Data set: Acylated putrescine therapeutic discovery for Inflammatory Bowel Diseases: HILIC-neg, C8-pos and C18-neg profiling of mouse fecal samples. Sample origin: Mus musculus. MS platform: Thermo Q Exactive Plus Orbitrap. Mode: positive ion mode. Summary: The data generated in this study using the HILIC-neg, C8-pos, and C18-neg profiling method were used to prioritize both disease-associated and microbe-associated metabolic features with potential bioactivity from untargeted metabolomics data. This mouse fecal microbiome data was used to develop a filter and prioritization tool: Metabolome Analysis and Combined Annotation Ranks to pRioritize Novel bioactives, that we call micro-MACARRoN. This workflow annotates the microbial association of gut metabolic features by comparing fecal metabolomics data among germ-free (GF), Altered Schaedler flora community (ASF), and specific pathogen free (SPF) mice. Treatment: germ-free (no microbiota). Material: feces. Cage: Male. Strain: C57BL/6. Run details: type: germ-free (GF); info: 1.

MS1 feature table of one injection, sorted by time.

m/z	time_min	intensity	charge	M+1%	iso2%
531.311	0.69	5.3e5	-	-	-
608.386	0.69	5.1e5	-	-	-
357.180	0.69	5.0e5	-	-	-
521.159	0.69	4.7e5	-	-	-
267.113	0.69	4.5e5	-	-	-
304.176	0.69	4.3e5	-	-	-
304.150	0.69	4.2e5	-	-	-
437.170	0.69	4.1e5	-	-	-
344.182	0.69	4.1e5	-	-	-
423.199	0.69	3.9e5	-	-	-
540.328	0.69	3.9e5	-	-	-
357.148	0.69	3.8e5	-	-	-
295.165	0.69	3.7e5	-	-	-
727.352	0.69	3.6e5	-	-	-
617.235	0.69	3.5e5	-	-	-
543.161	0.69	3.3e5	-	-	-
419.191	0.69	3.2e5	-	-	-
584.358	0.69	3.2e5	-	-	-
481.180	0.69	3.1e5	-	-	-
396.192	0.69	3.0e5	-	-	-
346.213	0.69	2.9e5	-	-	-
361.172	0.69	2.9e5	-	-	-
239.089	0.69	2.9e5	-	-	-
562.345	0.69	2.8e5	-	-	-
338.171	0.69	2.8e5	-	-	-
606.370	0.69	2.8e5	-	-	-
265.118	0.69	2.8e5	-	-	-
325.139	0.69	2.7e5	-	-	-
400.223	0.69	2.6e5	-	-	-
474.292	0.69	2.6e5	-	-	-
358.197	0.69	2.6e5	-	-	-
308.161	0.69	2.6e5	-	-	-
559.157	0.69	2.5e5	-	-	-
421.208	0.69	2.5e5	-	-	-
376.186	0.69	2.5e5	-	-	-
267.170	0.69	2.4e5	-	-	-
365.192	0.69	2.3e5	-	-	-
306.181	0.69	2.3e5	-	-	-
328.139	0.69	2.2e5	-	-	-
257.150	0.69	2.2e5	-	-	-
251.176	0.69	2.1e5	-	-	-
230.212	0.69	2.1e5	-	-	-
320.123	0.69	2.0e5	-	-	-
365.171	0.69	2.0e5	-	-	-
300.192	0.69	2.0e5	-	-	-
291.171	0.69	2.0e5	-	-	-
455.251	0.69	2.0e5	-	-	-
342.212	0.69	1.9e5	-	-	-
878.435	0.69	1.9e5	-	-	-
502.286	0.70	1.1e6	1	31	-
498.289	0.70	1.1e6	1	33	-
518.262	0.70	9.5e5	1	34	22
306.264	0.70	9.4e5	-	-	-
265.155	0.70	8.8e5	-	-	-
563.322	0.70	8.4e5	-	-	-
452.193	0.70	7.2e5	-	-	-
225.123	0.70	6.4e5	-	-	-
324.156	0.70	6.2e5	-	-	-
600.292	0.70	6.1e5	1	46	-
444.245	0.70	5.8e5	-	-	-
661.306	0.70	5.7e5	1	33	-
290.160	0.70	5.7e5	-	-	-
247.129	0.70	5.7e5	-	-	-
263.139	0.70	5.7e5	-	-	-
326.171	0.70	5.6e5	-	-	-
338.207	0.70	5.2e5	-	-	-
879.382	0.70	5.2e5	1	54	-
462.268	0.70	5.1e5	-	-	-
410.175	0.70	4.7e5	-	-	-
375.191	0.70	4.6e5	-	-	-
426.169	0.70	4.5e5	-	-	-
358.143	0.70	4.5e5	-	-	-
339.108	0.70	4.5e5	-	-	-
448.153	0.70	4.4e5	-	-	-
323.160	0.70	4.4e5	-	-	-
330.166	0.70	4.3e5	-	-	-
903.379	0.70	4.3e5	1	80	-
435.236	0.70	4.3e5	-	-	-
511.255	0.70	4.2e5	-	-	-
336.192	0.70	4.2e5	-	-	-
352.223	0.70	4.1e5	-	-	-
320.197	0.70	4.1e5	-	-	-
565.282	0.70	4.1e5	-	-	-
281.112	0.70	4.1e5	-	-	-
348.155	0.70	4.0e5	-	-	-
444.281	0.70	3.9e5	-	-	-
453.344	0.70	3.8e5	-	-	-
350.171	0.70	3.8e5	-	-	-
479.158	0.70	3.7e5	-	-	-
276.144	0.70	3.7e5	-	-	-
320.280	0.70	3.7e5	-	-	-
391.208	0.70	3.6e5	-	-	-
237.124	0.70	3.5e5	-	-	-
584.308	0.70	3.5e5	-	-	-
244.118	0.70	3.4e5	-	-	-
246.170	0.70	3.4e5	-	-	-
381.180	0.70	3.3e5	-	-	-
510.235	0.70	3.3e5	-	-	-
364.187	0.70	3.3e5	-	-	-
728.353	0.70	3.3e5	-	-	-
399.260	0.70	3.3e5	-	-	-
336.202	0.70	3.2e5	-	-	-
261.090	0.70	3.1e5	-	-	-
362.170	0.70	3.0e5	-	-	-
402.234	0.70	3.0e5	-	-	-
317.113	0.70	2.9e5	-	-	-
327.171	0.70	2.9e5	-	-	-
516.250	0.70	2.9e5	-	-	-
318.264	0.70	2.8e5	-	-	-
321.145	0.70	2.8e5	-	-	-
293.150	0.70	2.8e5	-	-	-
649.276	0.70	2.7e5	-	-	-
529.296	0.70	2.7e5	-	-	-
226.192	0.70	2.7e5	-	-	-
425.240	0.70	2.6e5	-	-	-
346.187	0.70	2.6e5	-	-	-
346.176	0.70	2.6e5	-	-	-
450.160	0.70	2.6e5	-	-	-
378.202	0.70	2.5e5	-	-	-
435.176	0.70	2.5e5	-	-	-
318.166	0.70	2.5e5	-	-	-
515.285	0.70	2.4e5	-	-	-
232.155	0.70	2.4e5	-	-	-
418.193	0.70	2.3e5	-	-	-
393.223	0.70	2.3e5	-	-	-
362.218	0.70	2.3e5	-	-	-
283.108	0.70	2.3e5	-	-	-
538.285	0.70	2.3e5	-	-	-
416.250	0.70	2.3e5	-	-	-
345.153	0.70	2.3e5	-	-	-
332.171	0.70	2.3e5	-	-	-
390.166	0.70	2.3e5	-	-	-
425.204	0.70	2.3e5	-	-	-
246.160	0.70	2.2e5	-	-	-
530.298	0.70	2.2e5	-	-	-
432.157	0.70	2.2e5	-	-	-
593.255	0.70	2.2e5	-	-	-
465.271	0.70	2.2e5	-	-	-
488.307	0.70	2.2e5	-	-	-
285.156	0.70	2.2e5	-	-	-
448.220	0.70	2.1e5	-	-	-
315.171	0.70	2.1e5	-	-	-
277.155	0.70	2.1e5	-	-	-
446.261	0.70	2.1e5	-	-	-
512.270	0.70	2.1e5	-	-	-
324.145	0.70	2.1e5	-	-	-
258.170	0.70	2.1e5	-	-	-
376.197	0.70	2.0e5	-	-	-
367.186	0.70	2.0e5	-	-	-
388.187	0.70	2.0e5	-	-	-
317.150	0.70	2.0e5	-	-	-
316.176	0.70	2.0e5	-	-	-
277.117	0.70	2.0e5	-	-	-
871.354	0.70	1.9e5	-	-	-
417.187	0.70	1.8e5	-	-	-
244.155	0.70	1.8e5	-	-	-
549.292	0.70	1.2e6	1	28	-
560.329	0.70	1.1e6	1	26	-
292.248	0.70	9.7e5	1	20	-
507.242	0.70	9.6e5	1	31	-
394.151	0.70	7.2e5	-	-	-
359.164	0.70	7.0e5	-	-	-
324.192	0.70	6.9e5	-	-	-
516.300	0.70	6.1e5	-	-	-
567.282	0.70	6.0e5	1	46	-
571.275	0.70	5.6e5	1	49	-
447.237	0.70	5.5e5	-	-	-
477.271	0.70	5.1e5	-	-	-
901.364	0.70	5.1e5	-	-	-
618.370	0.70	4.9e5	-	-	-
414.202	0.70	4.5e5	-	-	-
437.240	0.70	3.9e5	-	-	-
414.224	0.70	3.6e5	-	-	-
597.289	0.70	3.5e5	-	-	-
535.276	0.70	3.5e5	-	-	-
356.228	0.70	3.4e5	-	-	-
369.177	0.70	3.3e5	-	-	-
400.255	0.70	3.2e5	-	-	-
309.145	0.70	3.1e5	-	-	-
585.292	0.70	3.1e5	-	-	-
380.218	0.70	3.0e5	-	-	-
366.182	0.70	3.0e5	-	-	-
386.238	0.70	3.0e5	-	-	-
346.138	0.70	2.9e5	-	-	-
366.203	0.70	2.9e5	-	-	-
364.223	0.70	2.7e5	-	-	-
585.313	0.70	2.5e5	-	-	-
546.294	0.70	2.5e5	-	-	-
270.134	0.70	2.4e5	-	-	-
276.217	0.70	2.4e5	-	-	-
280.166	0.70	2.4e5	-	-	-
455.217	0.70	2.4e5	-	-	-
568.313	0.70	2.3e5	-	-	-
775.400	0.70	2.2e5	-	-	-
385.147	0.70	2.2e5	-	-	-
293.186	0.70	2.2e5	-	-	-
414.169	0.70	2.2e5	-	-	-
238.075	0.70	2.2e5	-	-	-
339.155	0.70	2.2e5	-	-	-
390.213	0.70	2.1e5	-	-	-
383.205	0.70	2.1e5	-	-	-
242.150	0.70	2.1e5	-	-	-
355.187	0.70	2.1e5	-	-	-
591.303	0.70	2.0e5	-	-	-
348.192	0.70	2.0e5	-	-	-
237.160	0.70	2.0e5	-	-	-
667.287	0.70	1.9e5	-	-	-
354.183	0.70	1.9e5	-	-	-
540.244	0.70	1.8e5	-	-	-
518.318	0.70	1.8e5	-	-	-
404.182	0.70	1.8e5	-	-	-
352.198	0.70	1.8e5	-	-	-
621.313	0.71	1.0e6	1	31	18
533.298	0.71	8.3e5	1	24	-
498.260	0.71	5.7e5	-	-	-
546.261	0.71	5.1e5	-	-	-
414.270	0.71	5.0e5	-	-	-
555.280	0.71	4.8e5	-	-	-
695.379	0.71	4.6e5	-	-	-
322.176	0.71	3.8e5	-	-	-
300.155	0.71	3.7e5	-	-	-
370.244	0.71	3.5e5	-	-	-
502.323	0.71	3.1e5	-	-	-
387.176	0.71	3.0e5	-	-	-
394.197	0.71	2.9e5	-	-	-
384.223	0.71	2.7e5	-	-	-
516.338	0.71	2.7e5	-	-	-
348.202	0.71	2.6e5	-	-	-
404.229	0.71	2.6e5	-	-	-
274.165	0.71	2.2e5	-	-	-
295.116	0.71	2.2e5	-	-	-
384.192	0.71	2.2e5	-	-	-
378.213	0.71	2.2e5	-	-	-
283.115	0.71	2.1e5	-	-	-
376.223	0.71	2.1e5	-	-	-
305.149	0.71	2.0e5	-	-	-
312.164	0.71	2.0e5	-	-	-
302.269	0.71	2.0e5	-	-	-
380.181	0.71	2.0e5	-	-	-
643.295	0.71	5.0e5	-	-	-
239.139	0.71	4.7e5	-	-	-
458.297	0.71	4.4e5	-	-	-
229.105	0.71	3.0e5	-	-	-
230.042	0.71	2.8e5	-	-	-
392.218	0.71	2.7e5	-	-	-
273.123	0.71	2.6e5	-	-	-
370.208	0.71	2.5e5	-	-	-
442.266	0.71	2.4e5	-	-	-
318.191	0.71	2.1e5	-	-	-
392.229	0.71	2.0e5	-	-	-
403.195	0.71	1.9e5	-	-	-
320.161	0.71	1.8e5	-	-	-
450.235	0.72	3.1e5	-	-	-
285.132	0.72	3.0e5	-	-	-
902.368	0.72	2.9e5	-	-	-
337.187	0.72	2.4e5	-	-	-
412.236	0.72	2.3e5	-	-	-
334.186	0.72	2.2e5	-	-	-
242.175	0.72	2.2e5	-	-	-
231.084	0.72	1.9e5	-	-	-
625.174	0.72	3.1e5	-	-	-
568.243	0.73	3.1e5	-	-	-
265.165	0.73	3.0e5	-	-	-
271.115	0.73	2.7e5	-	-	-
282.168	0.73	2.1e5	-	-	-
269.138	0.73	1.8e5	-	-	-
287.147	0.73	3.9e5	-	-	-
428.286	0.73	3.4e5	-	-	-
244.191	0.73	2.9e5	-	-	-
603.302	0.73	3.5e5	-	-	-
472.312	0.73	3.0e5	-	-	-
489.307	0.73	2.8e5	-	-	-
543.132	0.73	2.5e5	-	-	-
384.259	0.73	2.2e5	-	-	-
625.285	0.73	2.2e5	-	-	-
329.157	0.73	2.1e5	-	-	-
251.185	0.74	3.5e5	-	-	-
267.120	0.74	2.1e5	-	-	-
340.233	0.74	3.3e5	-	-	-
407.153	0.74	2.8e5	-	-	-
441.148	0.74	2.1e5	-	-	-
403.163	0.74	1.9e5	-	-	-
323.206	0.75	7.3e5	1	12	-
238.141	0.75	3.4e5	-	-	-
345.189	0.75	3.3e5	-	-	-
225.110	0.75	2.4e5	-	-	-
486.328	0.75	2.3e5	-	-	-
366.109	0.75	4.4e5	-	-	-
434.176	0.75	4.1e5	-	-	-
509.148	0.75	2.4e5	-	-	-
381.079	0.75	2.3e5	-	-	-
335.095	0.75	2.1e5	-	-	-
244.079	0.75	2.0e5	-	-	-
398.275	0.76	5.3e5	-	-	-
305.084	0.76	4.5e5	-	-	-
447.159	0.76	2.1e5	-	-	-
460.221	0.76	8.6e5	1	26	-
261.095	0.76	4.3e5	-	-	-
437.127	0.76	3.2e5	-	-	-
291.070	0.76	1.9e5	-	-	-
347.095	0.77	9.8e5	1	15	-
327.116	0.77	4.6e5	-	-	-
250.080	0.77	2.3e5	-	-	-
353.266	0.80	1.9e5	-	-	-
413.266	0.85	1.8e5	-	-	-
252.045	1.69	3.8e5	-	-	-
246.206	2.45	2.9e5	-	-	-
278.232	2.50	4.9e5	-	-	-
476.194	2.55	4.1e5	-	-	-
468.249	2.60	6.3e5	1	30	-
490.231	2.60	4.5e5	1	30	-
481.195	2.67	4.3e5	1	27	5
340.187	2.67	2.6e5	1	15	-
292.248	2.71	1.8e5	1	15	-
447.237	2.82	2.4e5	1	21	-
452.193	2.84	2.8e5	1	19	-
238.067	2.85	4.8e5	-	-	-
265.165	2.86	1.9e5	-	-	-
437.171	2.93	3.1e5	1	26	-
689.268	2.95	2.6e5	1	40	11
410.174	2.96	2.4e5	1	26	-
639.324	2.98	8.4e5	1	34	-
306.264	2.99	4.8e5	1	18	-
507.242	2.99	2.6e5	1	29	-
502.286	2.99	4.9e5	-	-	-
274.238	3.00	1.9e5	1	20	-
381.180	3.01	4.4e5	1	27	-
533.297	3.02	2.9e5	1	28	-
469.245	3.02	3.7e5	1	26	-
318.191	3.02	1.8e5	-	-	-
843.357	3.03	3.2e5	1	44	-
873.368	3.04	1.1e6	1	54	17
535.276	3.04	2.0e5	-	-	-
384.223	3.04	1.8e5	-	-	-
479.158	3.04	8.1e5	1	28	6
466.193	3.06	1.8e5	-	-	-
549.292	3.07	7.1e5	1	33	7
598.336	3.08	2.6e5	1	39	13
609.252	3.10	3.2e5	1	33	-
613.283	3.10	5.1e5	-	-	-
584.308	3.10	1.9e5	1	28	-
370.244	3.11	3.3e5	1	16	-
233.078	3.11	2.8e5	-	-	-
871.353	3.12	2.5e5	1	56	-
511.256	3.12	7.3e5	1	29	-
901.364	3.12	6.6e5	1	57	-
568.314	3.12	2.9e5	1	35	-
455.217	3.13	3.1e5	-	-	-
477.200	3.14	2.7e5	1	26	-
671.258	3.14	1.9e5	1	46	-
272.089	3.15	3.9e5	1	14	-
510.235	3.15	1.8e5	-	-	-
621.313	3.16	4.8e5	1	37	8
414.270	3.16	4.6e5	-	-	-
334.186	3.17	4.8e5	1	17	-
339.142	3.18	2.6e5	1	16	-
477.271	3.19	3.3e5	1	28	-
606.258	3.19	5.9e5	1	36	9
636.268	3.20	1.1e6	1	35	8
546.260	3.20	6.9e5	1	33	7
227.125	3.20	2.6e5	-	-	-
377.280	3.21	3.0e5	1	24	-
458.296	3.22	3.9e5	1	22	-
320.279	3.22	3.3e5	1	18	-
598.252	3.22	3.0e5	1	34	-
567.282	3.23	6.0e5	-	-	-
897.342	3.23	2.5e5	1	50	21
340.233	3.23	9.6e5	1	16	-
392.218	3.23	5.5e5	1	24	-
380.218	3.23	2.1e5	1	21	-
345.188	3.24	4.3e5	1	18	-
505.265	3.24	3.8e5	1	29	-
637.216	3.25	1.8e5	1	28	-
398.239	3.26	3.3e5	1	22	-
502.323	3.26	2.7e5	1	28	-
531.311	3.27	7.3e5	1	31	-
616.222	3.27	2.9e5	1	38	-
277.128	3.28	4.7e5	1	14	-
299.110	3.28	2.0e5	-	-	-
327.141	3.29	2.9e5	1	21	-
238.141	3.29	2.7e5	-	-	-
519.281	3.29	2.2e5	1	24	-
384.259	3.29	5.5e5	-	-	-
426.203	3.29	3.4e5	1	27	-
442.265	3.30	2.7e5	1	20	-
450.234	3.31	4.9e5	1	24	-
507.274	3.31	2.9e5	1	31	-
254.173	3.31	6.7e5	1	13	-
252.157	3.31	4.5e5	1	12	-
309.227	3.31	2.4e5	1	16	-
549.137	3.31	2.3e5	-	-	-
261.110	3.31	3.7e5	1	14	-
546.294	3.33	3.3e5	1	18	-
241.141	3.33	2.4e5	1	15	-
268.188	3.34	6.8e5	-	-	-
428.286	3.35	8.2e5	1	21	-
538.232	3.35	2.9e5	1	32	-
651.360	3.35	6.6e5	1	38	10
476.358	3.35	2.2e5	1	33	-
516.250	3.35	2.1e5	1	34	-
